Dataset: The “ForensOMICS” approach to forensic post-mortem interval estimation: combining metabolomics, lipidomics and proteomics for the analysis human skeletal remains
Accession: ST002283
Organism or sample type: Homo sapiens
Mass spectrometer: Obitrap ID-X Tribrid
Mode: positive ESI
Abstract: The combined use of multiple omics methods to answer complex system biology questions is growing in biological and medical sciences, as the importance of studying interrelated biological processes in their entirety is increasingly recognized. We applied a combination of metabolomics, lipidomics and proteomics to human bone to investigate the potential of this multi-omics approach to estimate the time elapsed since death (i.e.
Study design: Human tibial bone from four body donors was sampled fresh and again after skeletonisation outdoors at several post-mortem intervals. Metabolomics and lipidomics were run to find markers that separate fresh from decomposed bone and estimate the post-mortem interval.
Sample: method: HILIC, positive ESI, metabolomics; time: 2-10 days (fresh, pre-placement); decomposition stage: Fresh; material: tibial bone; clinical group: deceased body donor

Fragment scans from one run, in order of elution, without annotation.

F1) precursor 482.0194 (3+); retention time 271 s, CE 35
133.0851;10,138.9921;16,173.4588;40,177.1114;6,184.0725;24,192.0543;7,197.9999;6,207.9956;63,237.0346;76,238.0424;100,283.1742;38,302.0049;7,341.3044;15,465.3788;7

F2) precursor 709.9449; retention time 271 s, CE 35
87.0441;41,89.0599;100,133.0862;80,177.1125;35,242.9536;18,308.8362;16,419.0258;19,432.8720;15,495.2685;20,496.2709;21,506.7799;16,572.5143;17,608.3951;24,664.4608;31

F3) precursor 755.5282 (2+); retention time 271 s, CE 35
133.0853;94,147.3356;56,147.3552;93,147.3637;97,147.3724;56,156.3654;54,173.4570;100,173.4642;86,177.1108;62,221.1366;87,244.7180;54,308.3139;59,1475.6272;79,1475.8220;73

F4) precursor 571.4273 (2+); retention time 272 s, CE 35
117.0903;16,133.0852;87,142.1706;15,156.1443;15,169.3686;16,173.4586;100,177.1113;43,211.4480;16,221.1365;24,283.1727;16,350.4328;20,505.5775;18,767.4603;22,905.6888;20

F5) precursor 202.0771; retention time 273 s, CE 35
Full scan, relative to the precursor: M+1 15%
62.7471;3,70.1403;3,76.6199;4,92.1734;3,94.4269;3,100.0753;7,113.6794;3,126.7624;3,131.2506;3,135.5145;3,167.1521;3,173.4563;14,173.4654;6,202.0768;100

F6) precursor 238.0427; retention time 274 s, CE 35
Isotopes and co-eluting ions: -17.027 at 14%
138.9921;90,162.1430;32,173.9800;39,192.0209;34,198.0002;100,238.0428;75

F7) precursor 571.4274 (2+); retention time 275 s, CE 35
133.0853;100,143.3734;17,154.9828;16,173.4542;39,173.4637;82,177.1113;59,188.6303;21,200.9037;17,217.9244;18,220.1846;17,221.1380;27,266.0156;19,786.2752;18,862.5004;19

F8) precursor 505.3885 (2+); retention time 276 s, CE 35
133.0852;47,173.4538;25,173.4629;100,177.1113;30,191.1519;13,191.9774;11,195.5900;11,228.5548;14,240.7805;10,288.0581;14,341.4458;12,362.2213;26,402.6038;13,568.0029;12

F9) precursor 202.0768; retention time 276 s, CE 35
58.9171;3,72.9540;3,92.9052;4,100.9337;3,103.0279;3,117.9572;3,170.0109;3,202.0770;100

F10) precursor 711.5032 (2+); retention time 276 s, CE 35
133.0854;28,133.7901;10,173.4570;100,173.4662;20,177.1112;13,183.4736;9,208.2810;9,217.6685;10,221.1377;12,265.1866;9,375.2182;10,379.8029;12,484.2178;10,1337.1041;11

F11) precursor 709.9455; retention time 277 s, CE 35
87.0442;42,89.0599;100,102.9527;16,133.0861;73,149.9711;16,177.1117;30,287.8938;22,353.4249;16,384.1490;20,459.4049;19,664.4594;25

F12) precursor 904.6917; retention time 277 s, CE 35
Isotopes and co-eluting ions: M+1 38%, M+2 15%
97.9328;43,102.9964;38,133.0853;100,149.1950;56,226.2007;68,262.8127;71,286.3401;69,290.8350;69,328.0752;75,345.6695;71,425.2217;77,739.2222;79

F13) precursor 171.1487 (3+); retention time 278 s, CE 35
72.0804;46,102.2674;23,110.8026;20,113.1065;44,129.8509;19,150.3310;21,173.1279;100,173.4623;50,225.6315;18,255.9570;19,288.2933;19,299.2491;24,351.9647;21,378.6081;19

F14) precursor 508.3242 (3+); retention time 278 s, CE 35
133.0853;100,144.0732;22,149.6922;20,173.4564;75,177.1123;50,210.1606;23,237.2851;22,246.7806;24,332.3556;22,471.1082;28,491.4304;99,662.2484;26,825.5121;26,937.0538;31

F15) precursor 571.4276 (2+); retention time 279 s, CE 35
133.0852;100,147.6113;15,148.1130;15,173.4573;89,177.1115;40,200.1725;14,242.6017;14,246.2397;14,257.9194;16,358.7003;17,395.3795;16,450.5544;14,563.4173;26,865.7375;16

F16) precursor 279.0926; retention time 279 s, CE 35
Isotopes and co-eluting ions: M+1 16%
97.0603;89,105.0837;93,137.8623;99,165.1116;100

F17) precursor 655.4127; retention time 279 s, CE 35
89.0591;100,128.1004;46,219.0469;55,488.1930;63,609.9310;62

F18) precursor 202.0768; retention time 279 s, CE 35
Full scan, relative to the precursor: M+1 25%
55.1465;3,97.2043;3,102.0908;4,104.0351;4,108.7007;3,112.2724;3,130.1821;4,171.4937;3,173.4556;5,173.4646;8,181.6372;4,192.3642;4,202.0770;100

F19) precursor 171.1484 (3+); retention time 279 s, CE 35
72.0803;18,102.3857;14,139.5679;13,141.3961;13,157.8596;15,173.0777;17,173.1276;55,173.4585;100,221.9479;13,293.5922;13,307.8400;16,436.3571;15,470.5993;14,481.2438;15

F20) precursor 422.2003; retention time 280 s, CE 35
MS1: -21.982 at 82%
104.0077;8,319.2509;9,374.0122;9,403.2346;9,417.3603;11,422.2007;100

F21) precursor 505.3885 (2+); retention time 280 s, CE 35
133.0852;66,173.4539;30,173.4631;100,177.1116;17,220.3272;13,221.1372;11,243.1506;16,270.7738;11,283.1740;18,300.6770;12,324.5193;11,362.2218;32,478.9843;13,544.4913;13

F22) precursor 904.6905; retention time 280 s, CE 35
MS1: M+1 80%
129.9747;62,133.0851;85,140.0083;67,222.7395;83,445.8826;100,496.2369;93

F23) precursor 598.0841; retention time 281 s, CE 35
89.0593;100,112.0504;38,131.8549;33,133.0852;63,177.1116;51,278.8466;35,323.2309;41,478.2633;37,567.4505;37

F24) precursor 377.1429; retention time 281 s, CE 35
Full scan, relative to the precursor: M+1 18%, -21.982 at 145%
113.9782;9,223.0736;9,239.0630;32,317.1206;64,336.1155;94,377.1428;100

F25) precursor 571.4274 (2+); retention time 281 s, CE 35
133.0852;100,173.4542;28,173.4633;42,177.1112;41,178.1149;15,199.1238;15,201.8448;17,221.1378;18,232.6999;14,308.9408;18,357.3865;17,428.7627;17,584.5521;15,626.8021;18

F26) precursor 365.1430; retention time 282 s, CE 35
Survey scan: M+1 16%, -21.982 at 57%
70.0646;6,95.9537;5,98.0594;7,119.8358;4,132.8535;4,224.0299;4,239.1015;9,243.1406;4,307.2388;5,343.8404;4,365.1428;100

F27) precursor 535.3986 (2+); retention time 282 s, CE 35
128.7228;11,133.0851;36,147.4033;11,151.1850;12,158.0814;12,173.4579;100,177.1113;16,183.5169;12,185.0943;14,192.9154;12,324.0795;13,616.4852;15,695.2526;18,792.1420;16

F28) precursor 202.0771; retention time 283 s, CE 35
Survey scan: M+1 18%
63.0493;3,80.0838;3,113.1131;3,142.8689;3,176.1813;4,202.0768;100

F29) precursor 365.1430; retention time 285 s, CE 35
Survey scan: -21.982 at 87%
66.0841;9,70.0647;8,70.8818;7,98.0596;14,140.1687;8,155.9493;8,157.1571;7,211.1078;9,212.1343;8,239.1019;23,365.1428;100

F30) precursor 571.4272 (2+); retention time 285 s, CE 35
133.0852;100,173.4549;74,173.4646;82,177.1114;52,199.1245;16,221.1373;21,243.4772;19,247.5951;15,272.2342;17,317.3771;18,512.4373;18,514.2283;19,701.4621;19,861.6741;22
